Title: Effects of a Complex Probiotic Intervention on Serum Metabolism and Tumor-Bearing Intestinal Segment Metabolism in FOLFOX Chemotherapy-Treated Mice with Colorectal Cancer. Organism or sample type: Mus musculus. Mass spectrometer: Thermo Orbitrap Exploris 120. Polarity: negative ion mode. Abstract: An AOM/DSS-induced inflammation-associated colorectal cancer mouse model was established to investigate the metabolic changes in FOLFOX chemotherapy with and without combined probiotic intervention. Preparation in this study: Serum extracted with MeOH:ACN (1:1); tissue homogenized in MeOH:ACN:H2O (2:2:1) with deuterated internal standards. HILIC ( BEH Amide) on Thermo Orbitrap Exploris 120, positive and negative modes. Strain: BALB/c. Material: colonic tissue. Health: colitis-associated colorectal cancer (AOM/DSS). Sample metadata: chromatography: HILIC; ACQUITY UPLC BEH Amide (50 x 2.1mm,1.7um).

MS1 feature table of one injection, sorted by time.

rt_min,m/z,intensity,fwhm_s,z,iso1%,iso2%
0.61,793.553,8.9e5,3,-,-,-
0.61,939.568,8.0e5,5,-,-,-
0.61,940.555,6.7e5,7,-,-,-
0.61,744.495,6.4e5,4,-,-,-
0.61,93.398,6.4e5,5,-,-,-
0.61,838.558,6.1e5,4,1,46,-
0.61,828.610,5.9e5,4,1,45,-
0.61,708.495,4.7e5,4,1,44,-
0.61,941.583,4.4e5,6,-,-,-
0.61,734.509,4.2e5,3,-,-,-
0.61,912.522,4.0e5,11,-,-,-
0.61,911.535,3.7e5,4,-,-,-
0.61,163.043,3.7e5,5,-,-,-
0.61,495.308,3.6e5,4,-,-,-
0.61,924.556,3.6e5,4,-,-,-
0.61,145.050,3.2e5,4,-,-,-
0.61,287.103,3.0e5,7,-,-,-
0.61,202.090,2.7e5,5,-,-,-
0.61,339.071,2.2e5,9,-,-,-
0.61,365.195,1.9e5,8,-,-,-
0.61,87.614,1.8e5,3,-,-,-
0.61,981.578,1.7e5,5,-,-,-
0.62,1074.733,1.1e6,4,1,60,44
0.62,155.020,1.0e6,6,-,-,-
0.62,85.171,8.2e5,5,-,-,-
0.62,1100.748,7.4e5,4,1,62,-
0.62,233.117,6.8e5,5,-,-,-
0.62,802.598,6.6e5,6,1,53,-
0.62,1102.762,6.3e5,4,1,57,-
0.62,1098.735,6.2e5,3,1,58,-
0.62,493.291,6.1e5,4,-,-,-
0.62,1118.758,4.9e5,4,1,55,-
0.62,694.479,3.9e5,4,-,-,-
0.62,85.283,3.6e5,4,-,-,-
0.62,517.278,3.5e5,4,-,-,-
0.62,87.838,3.1e5,4,-,-,-
0.62,84.947,2.7e5,4,-,-,-
0.62,718.479,2.6e5,3,-,-,-
0.62,127.112,2.5e5,4,-,-,-
0.62,367.211,2.3e5,26,-,-,-
0.62,800.576,2.2e5,3,-,-,-
0.62,972.576,2.1e5,9,-,-,-
0.62,260.033,2.0e5,7,-,-,-
0.62,271.206,1.9e5,4,-,-,-
0.62,96.009,1.4e5,5,-,-,-
0.63,794.570,1.6e6,5,1,44,-
0.63,804.610,1.5e6,7,1,47,-
0.63,913.554,1.2e6,5,-,-,-
0.63,533.286,9.8e5,4,1,35,-
0.63,479.276,7.3e5,17,-,-,-
0.63,914.545,7.2e5,10,1,34,29
0.63,736.489,7.0e5,5,1,41,-
0.63,467.276,6.9e5,5,-,-,-
0.63,535.302,5.4e5,5,-,-,-
0.63,896.525,5.2e5,5,-,-,-
0.63,257.138,5.1e5,5,-,-,-
0.63,84.723,4.3e5,5,-,-,-
0.63,339.056,4.3e5,2,-,-,-
0.63,760.488,4.3e5,5,1,37,-
0.63,696.494,3.5e5,5,-,-,-
0.63,82.057,3.3e5,5,-,-,-
0.63,942.572,3.2e5,13,-,-,-
0.63,91.066,2.5e5,5,-,-,-
0.63,84.835,2.2e5,3,-,-,-
0.63,310.088,2.2e5,3,-,-,-
0.63,389.189,2.1e5,3,-,-,-
0.63,93.845,1.9e5,4,-,-,-
0.63,537.317,1.9e5,3,-,-,-
0.64,315.195,1.7e6,7,1,22,-
0.64,171.102,1.4e6,8,-,-,-
0.64,814.558,9.8e5,5,1,48,-
0.64,387.193,6.5e5,5,-,-,-
0.64,90.731,5.1e5,6,-,-,-
0.64,822.565,5.1e5,11,-,-,-
0.64,90.955,4.9e5,6,-,-,-
0.64,672.495,4.5e5,7,-,-,-
0.64,745.554,4.1e5,6,-,-,-
0.64,300.038,3.5e5,8,-,-,-
0.64,179.034,3.4e5,9,-,-,-
0.64,307.094,2.7e5,3,-,-,-
0.64,830.586,2.5e5,8,-,-,-
0.64,90.842,2.4e5,5,-,-,-
0.64,189.128,2.3e5,6,-,-,-
0.64,189.112,2.2e5,4,-,-,-
0.64,832.602,2.2e5,6,-,-,-
0.64,173.045,1.8e5,3,-,-,-
0.64,432.250,1.6e5,7,-,-,-
0.65,329.232,1.6e6,10,-,-,-
0.65,804.571,4.1e5,6,1,55,-
0.65,953.549,3.5e5,8,-,-,-
0.65,703.439,3.2e5,3,-,-,-
0.65,948.576,3.0e5,5,-,-,-
0.65,293.095,2.3e5,3,-,-,-
0.65,95.952,2.1e5,17,-,-,-
0.65,295.263,1.4e5,3,-,-,-
0.66,109.040,8.0e5,17,-,-,-
0.66,383.242,4.4e5,5,-,-,-
0.66,475.199,4.3e5,5,-,-,-
0.66,392.227,3.6e5,8,-,-,-
0.66,165.041,3.0e5,3,-,-,-
0.66,956.549,2.6e5,8,-,-,-
0.66,389.289,2.1e5,23,-,-,-
0.66,87.840,1.8e5,3,-,-,-
0.66,829.531,1.5e5,3,-,-,-
0.67,119.036,8.6e5,4,-,-,-
0.67,159.102,8.3e5,7,-,-,-
0.67,957.582,5.4e5,10,-,-,-
0.67,356.097,4.1e5,9,-,-,-
0.67,88.040,4.1e5,38,-,-,-
0.67,179.038,3.9e5,7,-,-,-
0.67,168.066,3.6e5,7,-,-,-
0.67,125.060,3.0e5,3,-,-,-
0.67,179.055,1.7e5,25,-,-,-
0.68,227.066,1.6e6,4,-,-,-
0.68,287.087,7.4e5,3,-,-,-
0.68,290.062,5.9e5,4,-,-,-
0.68,281.239,5.4e5,5,-,-,-
0.68,157.086,4.2e5,6,-,-,-
0.68,269.175,4.2e5,5,-,-,-
0.68,133.050,2.8e5,6,-,-,-
0.68,946.562,2.8e5,7,-,-,-
0.68,712.490,2.8e5,7,-,-,-
0.68,357.081,1.5e5,7,-,-,-
0.70,542.258,1.8e6,5,1,23,-
0.70,714.505,1.8e6,8,1,52,-
0.70,239.128,1.3e6,7,1,19,-
0.70,821.561,1.1e6,11,-,-,-
0.70,716.520,1.1e6,8,1,42,-
0.70,819.548,1.0e6,10,1,56,-
0.70,494.273,8.8e5,11,1,33,-
0.70,744.549,6.8e5,9,-,-,-
0.70,525.232,6.5e5,9,1,31,-
0.70,929.549,3.8e5,11,-,-,-
0.70,776.579,3.4e5,4,-,-,-
0.70,318.129,3.1e5,5,-,-,-
0.70,97.040,3.0e5,35,-,-,-
0.70,349.237,2.8e5,7,-,-,-
0.70,257.175,2.6e5,5,-,-,-
0.70,802.554,2.5e5,6,-,-,-
0.70,337.310,2.2e5,14,-,-,-
0.70,122.971,2.1e5,17,-,-,-
0.70,287.221,2.1e5,8,-,-,-
0.70,823.569,1.8e5,7,-,-,-
0.70,119.017,1.7e5,5,-,-,-
0.70,255.159,1.6e5,6,-,-,-
0.70,244.082,1.4e5,8,-,-,-
0.71,367.098,1.6e6,17,1,13,-
0.71,161.081,1.6e6,9,-,-,-
0.71,511.302,1.2e6,12,1,27,-
0.71,151.061,1.2e6,5,-,-,-
0.71,225.112,1.2e6,6,-,-,-
0.71,152.986,9.0e5,5,-,-,-
0.71,449.289,7.6e5,5,1,33,-
0.71,381.125,7.4e5,5,-,-,-
0.71,322.113,7.0e5,7,1,20,-
0.71,439.231,6.5e5,3,-,-,-
0.71,793.534,6.2e5,7,1,34,-
0.71,472.290,4.8e5,11,-,-,-
0.71,187.133,4.4e5,7,-,-,-
0.71,191.001,4.0e5,7,-,-,-
0.71,446.274,3.7e5,8,-,-,-
0.71,580.311,3.7e5,4,-,-,-
0.71,315.082,3.6e5,3,-,-,-
0.71,795.544,3.3e5,9,1,59,-
0.71,397.258,3.2e5,14,-,-,-
0.71,933.585,3.0e5,9,-,-,-
0.71,905.551,2.9e5,8,-,-,-
0.71,251.128,2.9e5,3,-,-,-
0.71,487.341,2.7e5,3,-,-,-
0.71,122.981,2.6e5,18,-,-,-
0.71,304.103,2.3e5,11,-,-,-
0.71,934.568,2.3e5,10,-,-,-
0.71,146.024,2.3e5,26,-,-,-
0.71,371.242,2.0e5,10,-,-,-
0.71,285.269,2.0e5,7,-,-,-
0.71,381.263,1.8e5,8,-,-,-
0.72,846.577,6.7e5,7,1,76,-
0.72,470.274,4.3e5,9,-,-,-
0.72,778.558,3.9e5,4,1,62,-
0.72,481.315,3.8e5,3,-,-,-
0.72,365.069,3.8e5,5,-,-,-
0.72,947.598,3.5e5,7,-,-,-
0.72,296.991,3.5e5,14,-,-,-
0.72,293.050,3.4e5,7,-,-,-
0.72,688.489,2.9e5,8,-,-,-
0.72,518.274,2.4e5,10,-,-,-
0.72,323.097,2.4e5,8,-,-,-
0.72,430.170,2.1e5,7,-,-,-
0.72,320.097,1.9e5,19,-,-,-
0.72,930.534,1.8e5,7,-,-,-
0.72,190.007,1.5e5,15,-,-,-
0.72,904.553,1.4e5,7,-,-,-
0.73,392.118,5.1e5,4,-,-,-
0.73,209.012,4.8e5,11,-,-,-
0.73,314.017,4.5e5,11,-,-,-
0.73,818.553,4.3e5,3,-,-,-
0.73,112.003,3.4e5,24,-,-,-
0.73,279.079,3.2e5,6,-,-,-
0.73,481.256,2.8e5,12,-,-,-
0.73,931.571,2.6e5,8,-,-,-
0.73,906.536,2.5e5,12,-,-,-
0.73,154.014,1.8e5,10,-,-,-
0.73,921.583,1.8e5,5,-,-,-
0.73,908.551,1.8e5,6,-,-,-
0.73,354.082,1.7e5,5,-,-,-
0.73,163.112,1.7e5,5,-,-,-
0.73,372.059,1.7e5,5,-,-,-
0.73,544.272,1.6e5,5,-,-,-
0.73,701.313,1.6e5,10,-,-,-
0.74,135.045,1.6e6,5,1,9,-
0.74,130.014,7.6e5,17,-,-,-
0.74,267.159,6.4e5,5,-,-,-
0.74,172.024,5.7e5,15,-,-,-
0.74,543.241,4.8e5,15,1,33,-
0.74,958.568,4.2e5,14,-,-,-
0.74,949.612,3.5e5,9,-,-,-
0.74,433.218,3.4e5,5,-,-,-
0.74,932.589,3.3e5,9,-,-,-
0.74,243.123,3.2e5,4,-,-,-
0.74,416.154,2.6e5,5,-,-,-
0.74,305.087,2.5e5,7,-,-,-
0.74,930.573,2.4e5,10,-,-,-
0.74,915.545,2.2e5,5,-,-,-
0.74,309.060,2.1e5,4,-,-,-
0.74,455.263,1.6e5,5,-,-,-
0.74,114.936,1.6e5,8,-,-,-
0.74,870.579,1.5e5,3,-,-,-
0.74,150.055,1.4e5,6,-,-,-
0.75,250.056,9.1e5,17,-,-,-
0.75,326.087,6.5e5,5,-,-,-
0.75,162.040,5.1e5,12,-,-,-
0.75,513.201,3.0e5,13,-,-,-
0.75,327.071,2.9e5,4,-,-,-
0.75,167.034,2.4e5,14,-,-,-
0.75,761.579,2.3e5,21,-,-,-
0.75,923.591,2.1e5,5,-,-,-
0.75,217.047,1.9e5,3,-,-,-
0.75,450.205,1.7e5,4,-,-,-
0.76,205.028,7.4e5,23,-,-,-
0.76,249.062,4.9e5,6,-,-,-
0.76,97.004,3.8e5,31,-,-,-
0.76,170.996,2.5e5,5,-,-,-
0.76,363.066,2.3e5,7,-,-,-
0.76,287.007,2.1e5,9,-,-,-
0.76,161.045,1.9e5,25,-,-,-
0.77,88.004,9.8e5,25,-,-,-
0.77,237.007,9.2e5,19,-,-,-
0.77,83.013,7.0e5,19,-,-,-
0.77,260.040,3.6e5,9,-,-,-
0.77,128.035,3.2e5,23,-,-,-
0.77,238.009,2.9e5,23,-,-,-
0.77,164.035,2.4e5,12,-,-,-
0.77,369.066,2.3e5,7,-,-,-
0.77,431.154,2.0e5,9,-,-,-
0.78,118.014,1.1e6,19,-,-,-
0.78,348.028,6.4e5,12,-,-,-
0.78,169.011,5.6e5,11,-,-,-
0.78,413.162,4.5e5,4,-,-,-
0.78,428.085,3.3e5,16,-,-,-
0.78,171.986,3.0e5,8,-,-,-
0.78,197.006,2.9e5,8,-,-,-
0.78,674.314,2.8e5,12,-,-,-
0.78,699.298,1.5e5,3,-,-,-
0.80,537.287,3.7e5,4,-,-,-
0.80,86.024,2.9e5,25,-,-,-
0.80,346.040,2.4e5,13,-,-,-
0.80,300.032,2.1e5,6,-,-,-
0.80,413.289,1.7e5,13,-,-,-
0.80,393.290,1.7e5,3,-,-,-
0.80,473.273,1.6e5,9,-,-,-
0.80,184.985,1.5e5,9,-,-,-
0.81,662.352,4.6e5,7,-,-,-
0.81,122.969,2.6e5,24,-,-,-
0.81,477.245,2.1e5,13,-,-,-
0.81,359.188,2.0e5,3,-,-,-
0.81,312.002,1.6e5,17,-,-,-
0.81,137.010,1.5e5,28,-,-,-
0.81,229.019,1.5e5,5,-,-,-
0.81,190.024,1.5e5,8,-,-,-
0.81,253.013,1.4e5,9,-,-,-
0.82,471.310,1.4e6,12,1,33,-
0.82,465.284,7.7e5,4,1,29,-
0.82,663.333,6.1e5,7,1,40,-
0.82,407.173,5.7e5,3,-,-,-
0.82,393.227,4.2e5,14,-,-,-
0.82,495.256,3.5e5,13,-,-,-
0.82,253.996,3.1e5,17,-,-,-
0.82,468.258,3.0e5,3,-,-,-
0.82,375.183,2.0e5,9,-,-,-
0.82,190.050,1.6e5,21,-,-,-
0.82,671.303,1.6e5,7,-,-,-
0.82,288.011,1.5e5,5,-,-,-
0.82,209.006,1.5e5,6,-,-,-
0.82,361.235,1.3e5,3,-,-,-
0.83,315.001,1.9e6,14,1,16,-
0.83,143.071,3.0e5,3,-,-,-
0.83,363.051,2.0e5,7,-,-,-
0.83,114.935,1.7e5,4,-,-,-
0.83,235.104,1.6e5,3,-,-,-
0.83,138.019,1.4e5,6,-,-,-
0.83,227.128,1.4e5,5,-,-,-
0.83,703.328,1.4e5,6,-,-,-
0.84,85.029,1.4e6,21,-,-,-
0.84,405.263,5.3e5,3,-,-,-
0.84,381.030,5.3e5,15,-,-,-
0.84,175.024,5.2e5,19,-,-,-
0.84,330.012,5.1e5,11,-,-,-
0.84,154.025,4.5e5,7,-,-,-
0.84,581.276,4.0e5,3,-,-,-
0.84,198.028,3.7e5,6,-,-,-
0.84,331.190,3.6e5,3,-,-,-
0.84,195.087,3.3e5,4,-,-,-
0.84,135.066,3.0e5,5,-,-,-
0.84,145.086,2.6e5,8,-,-,-
0.84,487.305,2.5e5,11,-,-,-
0.84,349.201,2.2e5,3,-,-,-
0.84,349.029,1.6e5,6,-,-,-
0.84,113.991,1.5e5,9,-,-,-
0.85,165.005,1.3e6,7,-,-,-
0.85,145.014,9.5e5,21,-,-,-
0.85,389.057,3.7e5,5,-,-,-
0.85,369.006,2.6e5,6,-,-,-
0.85,561.253,2.5e5,9,-,-,-
0.85,283.006,2.1e5,6,-,-,-
0.85,297.982,1.9e5,3,-,-,-
0.85,337.235,1.7e5,9,-,-,-
0.85,176.035,1.7e5,7,-,-,-
0.85,280.029,1.5e5,5,-,-,-
0.85,244.997,1.5e5,6,-,-,-
0.85,363.250,1.4e5,5,-,-,-
0.85,358.006,1.4e5,3,-,-,-
0.86,173.118,1.5e6,4,-,-,-
0.86,383.045,9.3e5,13,1,14,-
0.86,282.008,4.9e5,6,-,-,-
0.86,100.012,3.7e5,21,-,-,-
0.86,95.025,2.6e5,36,-,-,-
0.87,276.036,1.1e6,14,-,-,-
0.87,327.217,5.9e5,5,-,-,-
0.87,290.944,5.1e5,14,-,-,-
0.87,523.273,2.6e5,3,-,-,-
0.87,395.108,2.1e5,9,-,-,-
0.87,197.043,1.9e5,3,-,-,-
0.87,339.038,1.7e5,15,-,-,-
0.88,183.015,9.5e5,15,-,-,-
0.88,257.077,8.3e5,6,-,-,-
0.88,603.252,5.5e5,5,1,40,-
0.88,330.235,5.2e5,9,-,-,-
0.88,501.282,4.9e5,4,-,-,-
0.88,324.073,3.6e5,5,-,-,-
0.88,394.243,3.5e5,3,-,-,-
0.88,521.257,3.3e5,6,-,-,-
0.88,84.009,3.2e5,16,-,-,-
0.88,396.092,3.2e5,9,-,-,-
0.88,117.928,2.8e5,18,-,-,-
0.88,72.993,2.7e5,29,-,-,-
0.88,503.247,2.6e5,7,-,-,-
0.88,227.022,2.5e5,7,-,-,-
0.88,191.013,2.3e5,23,-,-,-
0.88,321.081,2.3e5,11,-,-,-
0.88,560.269,1.8e5,10,-,-,-
0.88,272.933,1.5e5,10,-,-,-
0.88,241.046,1.4e5,20,-,-,-
0.89,821.528,1.8e6,3,1,53,-
0.89,569.331,1.7e6,3,1,40,-
0.89,775.534,1.3e6,3,1,41,-
0.89,204.066,1.3e6,11,1,13,-
0.89,489.259,1.2e6,5,1,30,-
0.89,587.282,1.2e6,4,-,-,-
0.89,147.066,1.1e6,6,-,-,-
0.89,675.296,1.0e6,13,1,38,-
0.89,432.222,9.0e5,13,1,26,-
0.89,476.300,7.9e5,3,-,-,-
0.89,258.024,6.8e5,13,-,-,-
0.89,149.027,6.3e5,8,-,-,-
0.89,552.259,5.8e5,3,-,-,-
0.89,603.278,5.3e5,3,-,-,-
0.89,497.288,5.3e5,21,-,-,-
0.89,320.072,5.0e5,5,-,-,-
0.89,619.250,4.7e5,3,-,-,-
0.89,604.307,4.6e5,5,-,-,-
0.89,171.102,4.5e5,7,-,-,-
0.89,580.309,4.3e5,3,-,-,-
0.89,649.368,4.2e5,3,-,-,-
0.89,72.009,3.7e5,19,-,-,-
0.89,509.346,3.4e5,3,-,-,-
0.89,351.114,3.3e5,6,-,-,-
0.89,620.282,3.3e5,3,-,-,-
0.89,471.258,2.9e5,5,-,-,-
0.89,331.053,2.8e5,10,-,-,-
0.89,210.016,2.7e5,32,-,-,-
0.89,355.065,2.7e5,13,-,-,-
0.89,282.028,2.5e5,5,-,-,-
0.89,341.053,2.5e5,9,-,-,-
0.89,571.264,2.5e5,5,-,-,-
0.89,517.256,2.4e5,3,-,-,-
0.89,475.265,2.2e5,5,-,-,-
0.89,237.060,2.1e5,9,-,-,-
0.89,349.057,2.1e5,5,-,-,-
0.89,339.091,2.1e5,8,-,-,-
0.89,120.979,2.1e5,22,-,-,-
